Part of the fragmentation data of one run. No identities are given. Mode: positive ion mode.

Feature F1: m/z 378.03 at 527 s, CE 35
309.98 (100)

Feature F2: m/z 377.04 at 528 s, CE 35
307.98 (30), 308.98 (100)

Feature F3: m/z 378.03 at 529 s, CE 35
309.98 (100)

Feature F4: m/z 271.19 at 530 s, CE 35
135.07 (100), 186.07 (44), 203.02 (7), 213.17 (6), 225.10 (17), 226.90 (7), 230.09 (8), 235.27 (6), 243.02 (9), 252.98 (40)

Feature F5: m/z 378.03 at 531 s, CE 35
309.95 (100)

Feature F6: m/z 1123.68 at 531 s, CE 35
863.48 (3), 994.58 (7), 1037.65 (4), 1065.64 (100), 1066.61 (3), 1095.61 (3), 1105.67 (25)

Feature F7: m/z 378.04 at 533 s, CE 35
309.96 (100)

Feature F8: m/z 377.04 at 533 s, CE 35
307.95 (29), 308.97 (100)

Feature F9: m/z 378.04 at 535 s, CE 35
309.99 (100)

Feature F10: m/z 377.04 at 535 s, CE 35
307.98 (30), 308.98 (100)

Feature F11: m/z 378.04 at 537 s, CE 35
309.96 (100)

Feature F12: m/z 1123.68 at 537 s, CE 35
863.51 (3), 994.59 (7), 1037.65 (4), 1065.62 (100), 1066.69 (3), 1095.72 (4), 1105.65 (24)

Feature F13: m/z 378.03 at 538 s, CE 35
309.94 (100)

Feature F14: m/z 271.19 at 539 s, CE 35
135.03 (100), 137.15 (10), 141.12 (13), 186.12 (67), 202.98 (10), 225.10 (19), 229.89 (17), 235.35 (9), 243.11 (16), 253.02 (45)

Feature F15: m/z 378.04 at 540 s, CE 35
309.96 (100)

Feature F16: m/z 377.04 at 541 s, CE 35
307.99 (32), 309.08 (100)

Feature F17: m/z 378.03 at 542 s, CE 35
309.93 (100)

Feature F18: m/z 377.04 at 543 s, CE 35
307.99 (32), 308.98 (100)

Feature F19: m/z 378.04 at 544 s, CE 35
309.95 (100)

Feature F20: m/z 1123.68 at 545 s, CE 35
863.51 (3), 994.59 (7), 1037.64 (4), 1065.63 (100), 1066.72 (3), 1095.63 (4), 1105.66 (24)

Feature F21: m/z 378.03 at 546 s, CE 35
309.96 (100)

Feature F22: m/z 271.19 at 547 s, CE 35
135.05 (69), 141.25 (13), 175.37 (20), 186.03 (100), 203.01 (9), 215.47 (11), 230.01 (18), 242.96 (10), 248.04 (7), 253.06 (49)

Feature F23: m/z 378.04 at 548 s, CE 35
309.98 (100)

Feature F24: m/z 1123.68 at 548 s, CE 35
863.49 (3), 994.59 (8), 1037.65 (4), 1065.65 (100), 1066.63 (3), 1095.65 (4), 1105.65 (24)

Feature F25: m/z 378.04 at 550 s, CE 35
309.97 (100)

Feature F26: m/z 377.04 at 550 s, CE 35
308.00 (31), 308.97 (100)

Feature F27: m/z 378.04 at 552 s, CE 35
309.97 (100)

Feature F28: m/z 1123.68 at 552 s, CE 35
863.58 (3), 994.60 (8), 1037.67 (4), 1065.63 (100), 1066.71 (3), 1095.67 (3), 1105.68 (24)

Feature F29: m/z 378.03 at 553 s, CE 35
309.98 (100)

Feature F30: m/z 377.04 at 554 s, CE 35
307.97 (30), 308.98 (100)

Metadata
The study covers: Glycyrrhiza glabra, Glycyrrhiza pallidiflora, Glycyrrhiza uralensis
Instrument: LTQ-FT (Thermo Fisher Scientific)
Run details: tissue: leaf; isolate: KDRI2022_SE34_GU0001; organism: Glycyrrhiza uralensis
Project: Comparison of leaf metabolits among Glycyrrhiza species
Repository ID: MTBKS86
